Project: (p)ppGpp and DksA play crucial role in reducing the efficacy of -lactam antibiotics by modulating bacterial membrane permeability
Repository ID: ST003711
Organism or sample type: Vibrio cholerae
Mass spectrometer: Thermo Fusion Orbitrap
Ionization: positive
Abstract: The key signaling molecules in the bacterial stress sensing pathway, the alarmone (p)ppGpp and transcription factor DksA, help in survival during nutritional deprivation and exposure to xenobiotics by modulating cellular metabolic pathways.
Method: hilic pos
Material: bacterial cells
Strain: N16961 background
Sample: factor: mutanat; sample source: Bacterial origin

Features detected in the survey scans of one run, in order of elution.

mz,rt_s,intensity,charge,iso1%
200.0230,86,9.0e3,-,-
455.1739,86,8.7e3,-,-
176.8753,86,7.8e3,-,-
341.2568,86,7.6e3,-,-
195.1227,88,6.4e4,1,12
233.0786,88,5.9e4,-,-
344.2656,88,4.8e4,-,-
385.3174,88,3.1e4,-,-
146.0812,88,2.8e4,-,-
313.2140,88,2.7e4,1,28
318.7196,88,2.0e4,-,-
173.1285,88,1.7e4,-,-
164.9351,88,1.7e4,-,-
202.2165,88,1.6e4,-,-
158.0125,88,1.5e4,-,-
194.1176,88,1.3e4,-,-
475.2716,88,1.3e4,-,-
498.4014,88,1.3e4,-,-
272.2332,88,1.1e4,-,-
330.2389,88,1.0e4,-,-
380.6726,88,8.6e3,-,-
337.3144,88,6.5e3,-,-
164.0931,89,5.5e4,-,-
138.0914,89,1.1e4,-,-
542.5146,89,1.1e4,-,-
340.6855,89,1.0e4,-,-
482.5587,89,6.4e3,-,-
89.0598,89,6.3e3,-,-
119.0856,89,6.3e3,-,-
217.1046,89,5.9e3,-,-
439.6398,89,5.7e3,-,-
445.1201,89,5.3e3,-,-
564.4804,89,4.6e3,-,-
135.1016,91,5.1e4,1,11
189.0524,91,4.6e4,-,-
234.9172,91,3.4e4,-,-
338.6880,91,2.7e4,-,-
470.5792,91,2.0e4,-,-
246.7840,91,2.0e4,-,-
322.7141,91,1.9e4,-,-
299.1983,91,1.9e4,-,-
297.1326,91,1.5e4,-,-
560.4858,91,1.3e4,-,-
168.1231,91,8.8e3,-,-
461.2728,91,8.1e3,-,-
452.6077,91,8.0e3,-,-
620.4418,91,7.6e3,-,-
170.8544,91,7.5e3,-,-
202.1074,91,7.4e3,-,-
173.0785,91,7.2e3,-,-
867.3718,91,7.2e3,-,-
497.5985,91,6.7e3,-,-
118.0863,91,6.3e3,-,-
505.1835,91,6.0e3,-,-
192.1747,91,5.8e3,-,-
376.6781,91,5.7e3,-,-
302.7455,91,5.5e3,-,-
109.0761,91,5.2e3,-,-
151.0965,93,2.8e4,-,-
410.6233,93,2.6e4,-,-
394.6494,93,2.2e4,-,-
412.6206,93,2.1e4,-,-
396.6466,93,2.1e4,-,-
138.9384,93,2.0e4,-,-
468.5818,93,1.9e4,-,-
186.8283,93,1.8e4,-,-
484.5558,93,1.7e4,-,-
486.5531,93,1.5e4,-,-
122.9246,93,1.5e4,-,-
113.1074,93,1.4e4,-,-
139.9148,93,1.3e4,-,-
188.8253,93,1.1e4,-,-
488.5506,93,1.0e4,-,-
116.8910,93,1.0e4,-,-
558.4883,93,1.0e4,-,-
134.0812,93,9.9e3,-,-
398.6442,93,9.7e3,-,-
378.6752,93,9.1e3,-,-
363.7097,93,8.7e3,-,-
546.5092,93,8.7e3,-,-
248.7813,93,8.4e3,-,-
437.6425,93,7.5e3,-,-
758.2220,93,7.4e3,-,-
251.9494,93,7.1e3,-,-
526.5405,93,7.1e3,-,-
304.7427,93,6.1e3,-,-
365.7072,93,6.0e3,-,-
602.4712,93,5.6e3,-,-
324.7114,93,5.5e3,-,-
79.9898,93,5.5e3,-,-
271.8060,93,4.8e3,-,-
336.6907,95,4.2e4,-,-
260.7609,95,4.1e4,-,-
114.8939,95,3.1e4,-,-
334.6935,95,2.8e4,-,-
320.7168,95,2.6e4,-,-
350.3265,95,1.8e4,-,-
264.7555,95,1.8e4,-,-
544.5117,95,1.5e4,-,-
130.1591,95,1.4e4,-,-
392.6520,95,1.2e4,-,-
271.1307,95,1.2e4,-,-
472.5765,95,1.2e4,-,-
300.0929,95,1.2e4,-,-
289.7771,95,1.1e4,-,-
454.6051,95,1.1e4,-,-
435.3161,95,1.0e4,-,-
414.6181,95,1.0e4,-,-
289.1413,95,9.7e3,-,-
377.2630,95,9.2e3,-,-
618.4444,95,9.1e3,-,-
562.4830,95,8.2e3,-,-
634.4186,95,8.0e3,-,-
528.5378,95,7.0e3,-,-
513.5723,95,6.2e3,-,-
420.3192,95,6.0e3,-,-
502.2438,95,5.6e3,-,-
495.6010,95,5.5e3,-,-
255.2432,95,5.4e3,-,-
116.0529,95,5.3e3,-,-
262.7580,96,3.8e4,-,-
299.1002,96,3.4e4,-,-
680.4804,96,2.4e4,1,47
244.7869,96,2.2e4,-,-
123.0554,96,2.1e4,-,-
96.9219,96,1.4e4,-,-
843.5988,96,1.2e4,-,-
297.0584,96,1.1e4,-,-
864.5282,96,1.0e4,-,-
663.4538,96,1.0e4,-,-
859.5727,96,9.7e3,-,-
882.4995,96,9.2e3,-,-
298.1405,96,8.9e3,-,-
880.5022,96,8.9e3,-,-
883.4603,96,8.8e3,-,-
887.4547,96,8.6e3,-,-
906.3868,96,8.5e3,-,-
857.5761,96,7.7e3,-,-
430.2436,96,7.6e3,-,-
862.5310,96,6.8e3,-,-
117.1023,96,6.2e3,-,-
318.1913,96,6.0e3,-,-
137.1325,96,5.8e3,-,-
901.4312,96,5.7e3,-,-
334.3034,96,5.7e3,-,-
452.3219,96,5.5e3,-,-
899.4348,96,4.7e3,-,-
139.1482,96,4.6e3,-,-
192.1594,98,5.5e4,1,11
817.7137,98,3.1e4,-,-
815.7166,98,2.7e4,-,-
800.7790,98,2.5e4,-,-
819.7110,98,2.4e4,-,-
353.2225,98,2.0e4,1,28
838.6434,98,1.9e4,-,-
836.6461,98,1.8e4,-,-
803.7368,98,1.8e4,-,-
821.7084,98,1.8e4,-,-
840.6404,98,1.7e4,-,-
801.7398,98,1.6e4,-,-
822.6691,98,1.5e4,-,-
799.7427,98,1.3e4,-,-
861.5701,98,1.3e4,-,-
371.3158,98,1.3e4,-,-
824.6668,98,1.3e4,-,-
820.6722,98,1.3e4,-,-
841.6015,98,1.1e4,-,-
241.1547,98,1.1e4,-,-
297.2400,98,1.1e4,-,-
485.2577,98,9.0e3,-,-
69.0449,98,8.0e3,-,-
818.3597,98,7.7e3,-,-
285.0983,98,6.6e3,-,-
448.2542,98,5.5e3,-,-
402.2123,98,5.1e3,-,-
427.3784,98,4.9e3,-,-
100.1122,98,4.6e3,-,-
215.1254,98,4.5e3,-,-
395.2930,98,4.5e3,-,-
775.8552,100,6.7e4,-,-
758.9199,100,6.6e4,-,-
777.8523,100,6.1e4,-,-
773.8578,100,5.7e4,-,-
750.9315,100,5.1e4,-,-
798.7816,100,4.1e4,-,-
796.7844,100,4.0e4,-,-
794.7874,100,3.3e4,-,-
779.8495,100,3.3e4,-,-
122.0813,100,2.2e4,-,-
738.9519,100,2.0e4,-,-
759.8812,100,2.0e4,-,-
301.1144,100,2.0e4,-,-
792.7902,100,1.6e4,-,-
740.9489,100,1.6e4,-,-
780.8107,100,1.4e4,-,-
781.8464,100,1.4e4,-,-
81.0172,100,1.3e4,-,-
748.9346,100,1.3e4,-,-
333.0806,100,1.1e4,-,-
437.1936,100,9.8e3,-,-
159.1129,100,9.5e3,-,-
762.9143,100,9.0e3,-,-
233.0591,100,8.9e3,-,-
391.2844,100,8.1e3,-,-
81.0530,100,7.1e3,-,-
846.4425,100,6.9e3,-,-
537.1655,100,6.6e3,-,-
309.2465,100,5.5e3,-,-
413.2174,100,5.0e3,-,-
178.0355,100,4.6e3,-,-
252.1806,100,4.6e3,-,-
760.9170,102,2.5e4,-,-
572.9896,102,1.9e4,-,-
340.1252,102,1.6e4,-,-
736.9546,102,1.4e4,-,-
573.9884,102,1.3e4,-,-
490.2648,102,1.2e4,-,-
534.2911,102,8.8e3,-,-
742.9461,102,7.7e3,-,-
369.1518,102,7.1e3,-,-
893.0061,102,6.2e3,1,78
379.9091,102,6.2e3,-,-
564.3381,102,5.4e3,-,-
297.2175,102,4.7e3,-,-
571.9914,103,1.0e4,-,-
895.0028,103,1.0e4,-,-
575.9855,103,6.2e3,-,-
251.2047,103,5.6e3,-,-
334.7641,103,5.0e3,-,-
732.9960,105,2.0e4,-,-
94.0323,105,7.1e3,-,-
570.9929,105,6.9e3,-,-
220.2179,105,5.9e3,-,-
358.9799,107,6.5e4,-,-
265.1960,107,1.5e4,-,-
312.0960,107,1.2e4,-,-
90.0551,107,8.4e3,-,-
504.3483,107,6.5e3,-,-
80.0247,107,5.6e3,-,-
323.2987,107,4.5e3,-,-
168.0655,109,6.8e4,1,11
150.0550,109,2.5e4,-,-
343.2956,109,2.0e4,-,-
256.2999,109,2.0e4,-,-
177.0659,109,1.4e4,-,-
158.0812,109,1.3e4,-,-
251.1503,109,1.1e4,-,-
127.0503,109,9.8e3,-,-
880.5443,109,8.6e3,-,-
276.2535,109,5.5e3,-,-
759.2222,109,5.2e3,-,-
244.2271,109,4.8e3,-,-
436.2542,109,4.8e3,-,-
360.9770,111,3.9e4,-,-
176.0917,111,2.0e4,-,-
413.9801,111,9.4e3,-,-
627.9904,111,9.0e3,-,-
158.0965,111,5.1e3,-,-
629.9878,111,4.9e3,-,-
244.2635,112,2.4e4,-,-
722.0161,112,1.4e4,-,-
375.0167,112,6.4e3,-,-
127.0867,112,6.2e3,-,-
343.0057,112,5.4e3,-,-
170.0812,114,2.1e4,-,-
362.7591,114,1.1e4,2,70
521.9838,114,6.5e3,-,-
884.0388,114,6.1e3,-,-
348.3108,114,5.7e3,-,-
280.1625,114,5.5e3,-,-
560.5281,116,1.9e4,-,-
362.9740,116,1.7e4,-,-
91.9665,116,1.1e4,-,-
348.5151,116,9.6e3,-,-
197.9728,116,8.1e3,-,-
991.5437,116,7.3e3,-,-
619.5225,116,5.3e3,-,-
403.5154,116,4.7e3,-,-
728.0052,118,3.6e4,-,-
561.5265,118,3.4e4,-,-
741.9843,118,2.5e4,-,-
885.5368,118,2.5e4,-,-
108.9930,118,1.3e4,-,-
161.0921,118,1.2e4,-,-
727.5261,118,1.0e4,-,-
680.9939,118,8.9e3,-,-
309.9707,118,7.1e3,-,-
290.0025,118,6.8e3,-,-
158.9811,118,4.5e3,-,-
883.5400,119,2.9e4,-,-
565.5206,119,2.5e4,-,-
264.1078,119,1.3e4,-,-
615.5283,119,9.7e3,-,-
211.1190,119,9.0e3,-,-
199.9699,119,8.4e3,-,-
743.9822,119,7.8e3,-,-
456.5186,119,6.9e3,-,-
724.0137,119,6.4e3,-,-
163.1230,119,5.5e3,-,-
581.5584,119,5.0e3,-,-
718.0221,121,2.6e4,-,-
305.9764,121,2.2e4,-,-
246.0973,121,1.8e4,-,-
659.0640,121,1.0e4,-,-
730.9987,121,9.4e3,-,-
625.9935,121,7.6e3,-,-
518.2647,121,7.5e3,-,-
455.5202,121,6.6e3,-,-
464.9864,121,6.0e3,-,-
139.0503,123,3.1e4,-,-
556.5533,123,8.4e3,-,-
567.5178,123,8.3e3,-,-
430.0171,123,8.1e3,-,-
708.0343,123,6.6e3,-,-
252.9732,123,6.5e3,-,-
563.5236,125,4.5e4,-,-
720.0190,125,2.5e4,-,-
121.0397,125,1.9e4,-,-
714.0298,125,1.6e4,-,-
601.0691,125,1.3e4,-,-
492.2489,125,9.9e3,-,-
466.9834,125,6.2e3,-,-
742.5639,125,5.0e3,-,-
192.1747,125,4.9e3,-,-
95.0241,125,4.7e3,-,-
434.3127,127,5.8e4,-,-
473.2648,127,5.6e4,-,-
318.3004,127,3.1e4,-,-
721.5342,127,1.9e4,-,-
825.0637,127,1.2e4,-,-
484.0188,127,8.9e3,-,-
490.2332,127,8.0e3,-,-
584.3566,127,7.0e3,-,-
476.5496,127,6.1e3,-,-
606.3700,127,5.1e3,-,-
723.5319,128,3.5e4,-,-
724.5298,128,3.2e4,1,70
736.9895,128,1.7e4,-,-
130.0863,128,1.7e4,-,-
570.9172,128,1.2e4,-,-
519.9866,128,9.7e3,-,-
584.9330,128,9.0e3,-,-
719.5384,128,7.2e3,-,-
628.3826,128,7.2e3,-,-
402.5170,128,6.7e3,-,-
928.0754,128,6.6e3,-,-
930.0736,128,4.6e3,-,-
992.5423,128,4.5e3,-,-
473.5540,130,4.7e4,-,-
311.5487,130,2.2e4,-,-
498.0579,130,2.1e4,-,-
356.9826,130,1.8e4,-,-
566.5191,130,1.5e4,-,-
411.9831,130,8.9e3,-,-
602.0678,130,8.3e3,-,-
559.5295,130,7.6e3,-,-
605.5620,130,7.2e3,-,-
682.9905,130,6.5e3,-,-
576.5646,130,5.2e3,-,-
288.0054,130,4.9e3,-,-
564.0224,130,4.8e3,-,-
418.5537,132,4.7e4,-,-
549.0648,132,3.7e4,-,-
564.5221,132,3.6e4,-,-
426.2617,132,2.9e4,-,-
363.5535,132,2.9e4,-,-
874.5734,132,2.2e4,-,-
548.0661,132,2.1e4,-,-
616.5273,132,1.1e4,-,-
678.9966,132,8.0e3,-,-
485.0174,132,7.7e3,-,-
618.5239,132,7.6e3,-,-
794.5685,132,6.8e3,-,-
792.5726,132,6.6e3,-,-
739.5691,132,6.6e3,-,-
608.5574,132,6.3e3,-,-
672.4091,132,6.0e3,-,-
247.2268,132,4.9e3,-,-
424.2461,132,4.9e3,-,-
458.5154,132,4.4e3,-,-
252.1091,134,2.6e4,-,-
884.5382,134,2.6e4,-,-
817.0768,134,2.5e4,-,-
716.0256,134,2.5e4,-,-
713.5665,134,2.5e4,-,-
552.5587,134,2.4e4,-,-
726.5276,134,1.7e4,-,-
871.5770,134,1.5e4,-,-
715.5624,134,1.5e4,-,-
482.0216,134,1.1e4,-,-
580.5595,134,1.1e4,-,-
977.0853,134,1.0e4,-,-
349.5136,134,1.0e4,-,-
483.0202,134,9.0e3,-,-
284.0472,134,8.2e3,-,-
376.0152,134,7.1e3,-,-
346.0386,134,7.1e3,-,-
347.5165,134,6.6e3,-,-
507.0455,134,6.3e3,-,-
822.0684,134,6.2e3,-,-
